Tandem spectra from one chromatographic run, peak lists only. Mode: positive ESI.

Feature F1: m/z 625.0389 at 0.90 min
331.953,0.013;351.960,0.011;393.970,0.021;413.978,0.017;415.974,0.014;455.989,0.027;475.995,0.022;477.990,0.049;540.006,0.114;541.011,0.016;558.016,0.037;622.028,1.000;623.030,0.179.

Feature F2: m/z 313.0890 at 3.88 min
92.049,0.127;93.052,0.012;108.044,0.330;109.048,0.033;110.060,0.017;127.051,0.032;141.053,0.043;154.061,0.079;155.068,0.066;156.011,0.350;156.076,1.000;157.014,0.028;157.048,0.023;157.079,0.093;158.008,0.019;173.059,0.079;218.023,0.090;230.079,0.044;236.034,0.013;245.102,0.107;246.105,0.020;311.081,0.175.

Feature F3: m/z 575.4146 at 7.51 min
123.040,0.074;137.056,0.054;195.099,0.053;382.184,0.053;575.411,1.000.

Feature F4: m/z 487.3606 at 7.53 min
123.039,0.068;179.108,0.062;195.098,0.039;209.081,0.058;427.187,0.038;487.361,1.000.

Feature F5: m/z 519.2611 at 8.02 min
123.040,0.063;137.059,0.054;139.008,0.053;251.048,0.079;307.106,0.070;363.179,0.131;517.369,0.066;519.262,1.000.

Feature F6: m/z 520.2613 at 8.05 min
97.064,1.000;269.130,0.599;277.183,0.669;293.141,0.599;517.376,0.606.

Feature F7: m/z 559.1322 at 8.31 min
123.042,0.059;181.083,0.051;195.102,0.082;209.077,0.064;235.134,0.037;237.109,0.081;249.112,0.044;295.159,0.061;297.165,0.040;301.061,0.049;309.165,0.044;311.143,0.047;557.288,0.049;559.131,1.000.

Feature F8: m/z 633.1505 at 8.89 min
123.042,0.023;136.051,0.020;137.094,0.017;195.103,0.021;197.077,0.018;209.080,0.017;223.068,0.018;223.095,0.017;225.047,0.017;227.042,0.017;237.108,0.034;251.126,0.025;253.102,0.017;255.122,0.018;299.065,0.028;329.153,0.021;338.161,0.020;355.066,0.023;357.066,0.020;373.095,0.026;633.148,1.000.

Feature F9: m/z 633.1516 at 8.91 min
123.040,0.065;137.057,0.063;153.052,0.034;181.080,0.072;193.078,0.045;197.080,0.037;221.116,0.039;223.096,0.031;235.092,0.039;235.134,0.046;237.112,0.049;251.123,0.034;267.122,0.038;272.120,0.033;287.012,0.035;295.150,0.038;299.050,0.031;301.062,0.036;311.145,0.050;357.063,0.050;373.100,0.032;571.347,0.031;630.470,0.038;631.353,0.038;633.151,1.000.

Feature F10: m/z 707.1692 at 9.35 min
137.058,0.029;139.074,0.037;179.106,0.040;181.085,0.022;184.891,0.032;193.084,0.050;195.098,0.041;209.076,0.035;223.066,0.028;223.095,0.044;237.109,0.041;253.113,0.038;253.141,0.022;265.102,0.025;271.115,0.043;285.010,0.023;293.146,0.034;295.152,0.056;300.075,0.023;307.158,0.035;311.148,0.040;323.175,0.032;325.174,0.023;329.150,0.033;351.171,0.031;363.179,0.022;365.199,0.024;381.183,0.023;397.172,0.024;487.259,0.026;705.332,0.026;705.376,0.026;707.169,1.000.

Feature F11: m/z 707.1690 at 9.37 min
123.042,0.034;137.058,0.034;181.081,0.025;184.892,0.013;197.077,0.024;209.078,0.033;211.093,0.019;225.059,0.022;237.108,0.041;251.125,0.017;255.122,0.017;267.121,0.018;269.132,0.014;279.125,0.013;285.009,0.014;286.009,0.014;287.009,0.017;299.062,0.019;300.064,0.013;301.059,0.018;323.145,0.012;327.142,0.012;355.070,0.022;356.072,0.019;357.069,0.036;358.064,0.023;359.028,0.029;360.029,0.014;361.024,0.013;367.179,0.015;369.183,0.015;704.367,0.012;704.541,0.013;705.388,0.026;705.520,0.012;707.169,1.000.

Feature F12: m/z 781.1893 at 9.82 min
123.041,0.042;137.059,0.020;181.082,0.036;183.061,0.020;193.083,0.039;197.079,0.029;209.073,0.024;211.095,0.023;223.061,0.021;237.108,0.023;255.117,0.019;267.124,0.027;283.108,0.018;286.009,0.018;295.150,0.024;301.065,0.019;327.145,0.016;341.156,0.018;345.152,0.019;353.192,0.027;355.075,0.045;356.071,0.054;357.064,0.050;361.023,0.017;369.188,0.028;372.101,0.029;381.187,0.023;382.190,0.016;393.148,0.019;393.219,0.019;397.181,0.018;425.218,0.018;441.246,0.015;483.254,0.024;779.509,0.019;781.189,1.000.

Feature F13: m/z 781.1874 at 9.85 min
123.044,0.054;137.059,0.025;163.070,0.026;181.083,0.032;191.029,0.038;193.083,0.031;197.079,0.041;211.093,0.034;223.062,0.024;225.055,0.030;267.113,0.038;269.141,0.028;271.118,0.026;279.119,0.027;283.112,0.030;285.008,0.033;299.064,0.037;300.061,0.023;307.156,0.025;323.152,0.035;329.162,0.024;341.160,0.028;351.179,0.045;355.063,0.036;356.076,0.047;357.068,0.049;363.182,0.026;369.192,0.030;401.216,0.023;425.213,0.032;427.228,0.028;431.091,0.023;613.334,0.022;777.577,0.023;779.497,0.025;781.188,1.000.

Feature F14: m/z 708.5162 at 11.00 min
123.042,0.250;158.962,0.112;177.087,0.146;181.084,0.175;193.085,0.175;195.098,0.188;197.078,0.186;205.046,0.132;211.096,0.126;223.093,0.122;226.949,0.108;237.113,0.211;239.125,0.104;251.123,0.134;253.108,0.132;255.122,0.156;271.115,0.155;293.137,0.158;295.151,0.136;311.147,0.172;325.168,0.104;351.179,0.191;353.192,0.105;367.171,0.110;369.190,0.148;371.175,0.107;439.208,0.246;495.270,0.850;496.267,0.267;551.330,1.000;552.333,0.452;607.390,0.874;608.399,0.435;663.452,0.842;664.458,0.305;705.350,0.117.

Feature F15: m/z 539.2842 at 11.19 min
123.042,0.169;137.058,0.036;158.964,0.043;163.073,0.057;177.087,0.046;179.067,0.080;181.083,0.124;193.082,0.055;195.100,0.142;197.077,0.040;209.080,0.039;221.113,0.042;223.098,0.058;235.130,0.065;237.108,0.119;239.088,0.045;251.125,0.090;253.106,0.045;277.100,0.036;281.294,0.155;282.281,1.000;283.283,0.210;284.286,0.045;293.139,0.065;295.119,0.035;295.151,0.094;299.307,0.193;300.307,0.053;325.160,0.038;349.202,0.039;351.179,0.046;409.221,0.038;537.267,0.087;537.303,0.069;537.336,0.054;539.286,0.091.

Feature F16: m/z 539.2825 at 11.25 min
123.042,0.073;137.059,0.021;151.075,0.022;163.075,0.015;177.089,0.021;179.070,0.025;181.082,0.052;193.084,0.058;195.099,0.039;197.077,0.028;209.080,0.021;221.115,0.018;223.095,0.021;235.127,0.021;237.110,0.053;249.111,0.016;251.127,0.029;263.127,0.019;267.121,0.018;279.154,0.022;281.296,0.163;282.280,1.000;283.284,0.178;284.286,0.040;293.136,0.020;295.155,0.045;296.157,0.016;299.306,0.178;300.311,0.037;307.150,0.022;335.181,0.016;351.178,0.026;536.615,0.019;537.298,0.045;537.384,0.014;537.533,0.039.

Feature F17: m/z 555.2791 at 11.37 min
121.061,0.214;123.042,1.000;132.988,0.218;137.060,0.221;158.964,0.291;177.089,0.193;179.067,0.412;181.083,0.864;193.083,0.372;195.101,0.687;197.077,0.355;209.076,0.319;211.094,0.198;223.094,0.281;226.952,0.374;235.130,0.457;237.110,0.660;238.113,0.199;239.127,0.249;251.123,0.401;253.105,0.313;267.121,0.189;283.119,0.211;293.137,0.219;295.115,0.192;295.153,0.520;309.132,0.285;309.168,0.345;311.145,0.321;351.180,0.278;353.191,0.224;427.236,0.270;552.636,0.384;553.292,0.305;553.333,0.204;555.278,0.442.

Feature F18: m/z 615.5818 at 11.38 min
90.976,0.031;123.042,0.099;137.057,0.060;158.964,0.049;181.081,0.050;193.086,0.030;195.099,0.065;197.076,0.048;209.082,0.049;211.092,0.057;216.924,0.043;221.117,0.032;226.951,0.037;237.110,0.104;239.087,0.033;239.130,0.030;251.127,0.037;253.106,0.034;253.142,0.031;255.121,0.038;261.072,0.028;283.117,0.044;295.152,0.089;297.134,0.028;309.168,0.046;311.147,0.085;311.181,0.027;312.151,0.031;323.145,0.047;327.144,0.034;329.160,0.046;341.159,0.038;351.179,0.034;357.150,0.029;613.338,0.040;615.581,1.000.

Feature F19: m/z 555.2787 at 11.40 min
90.976,0.284;123.041,1.000;132.987,0.246;137.057,0.692;158.964,0.468;177.087,0.403;179.069,0.431;181.083,0.927;182.087,0.251;193.085,0.473;195.101,0.535;197.079,0.623;209.077,0.548;223.092,0.338;235.128,0.395;237.109,0.918;251.129,0.346;253.102,0.326;255.118,0.317;267.120,0.254;293.137,0.354;293.172,0.393;295.152,0.740;296.155,0.280;307.154,0.360;309.134,0.381;309.164,0.486;311.151,0.539;323.145,0.352;351.174,0.355;353.194,0.393;367.206,0.273;551.638,0.359;552.631,0.299;553.297,0.597;555.281,0.359.

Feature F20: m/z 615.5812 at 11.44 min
123.041,0.101;137.059,0.040;177.092,0.039;179.068,0.029;179.104,0.028;181.084,0.085;193.086,0.066;195.100,0.034;197.078,0.072;209.078,0.049;211.098,0.039;221.113,0.033;223.095,0.028;226.955,0.084;237.111,0.094;239.127,0.031;253.105,0.048;253.142,0.057;255.119,0.044;293.138,0.044;295.151,0.097;309.130,0.028;309.171,0.055;311.153,0.068;312.151,0.037;323.144,0.036;325.163,0.048;329.158,0.081;331.151,0.027;341.162,0.043;365.153,0.031;367.175,0.057;369.188,0.038;483.254,0.030;613.324,0.079;615.582,1.000.

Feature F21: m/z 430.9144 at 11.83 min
90.977,1.000;121.065,0.056;123.041,0.225;125.029,0.056;137.056,0.085;147.003,0.055;156.984,0.081;158.965,0.547;166.061,0.056;179.067,0.104;181.084,0.074;193.079,0.072;195.099,0.156;197.076,0.200;209.075,0.179;223.097,0.084;226.953,0.299;227.028,0.073;229.005,0.069;237.112,0.194;247.095,0.067;255.157,0.059;261.144,0.082;267.124,0.069;281.138,0.064;295.116,0.140;296.162,0.057;329.095,0.056;365.165,0.056;369.206,0.056;375.212,0.093;375.255,0.086;428.307,0.067;429.223,0.086;429.265,0.128;429.327,0.180.

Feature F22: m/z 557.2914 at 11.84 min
123.042,1.000;137.058,0.295;139.071,0.161;158.964,0.193;165.050,0.158;177.086,0.219;179.066,0.201;179.106,0.242;181.084,0.665;193.085,0.260;195.100,0.526;197.077,0.262;209.080,0.312;209.114,0.160;211.096,0.253;221.113,0.176;223.094,0.244;226.951,0.208;235.130,0.209;237.111,0.799;239.125,0.149;251.125,0.352;253.141,0.203;255.123,0.147;267.119,0.291;269.138,0.174;283.116,0.154;295.152,0.336;309.132,0.165;309.165,0.198;310.137,0.190;311.147,0.345;353.198,0.157;367.212,0.150;369.188,0.162;555.279,0.171.

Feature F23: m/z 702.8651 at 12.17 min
90.977,0.074;158.964,0.242;226.952,1.000;227.956,0.033;228.957,0.014;294.938,0.054;362.926,0.141;363.929,0.016;430.914,0.063;498.899,0.014.

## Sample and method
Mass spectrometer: maXis
Run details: run type: blank; method: C18 UHPLC, Bruker maXis QTOF, positive mode
Study: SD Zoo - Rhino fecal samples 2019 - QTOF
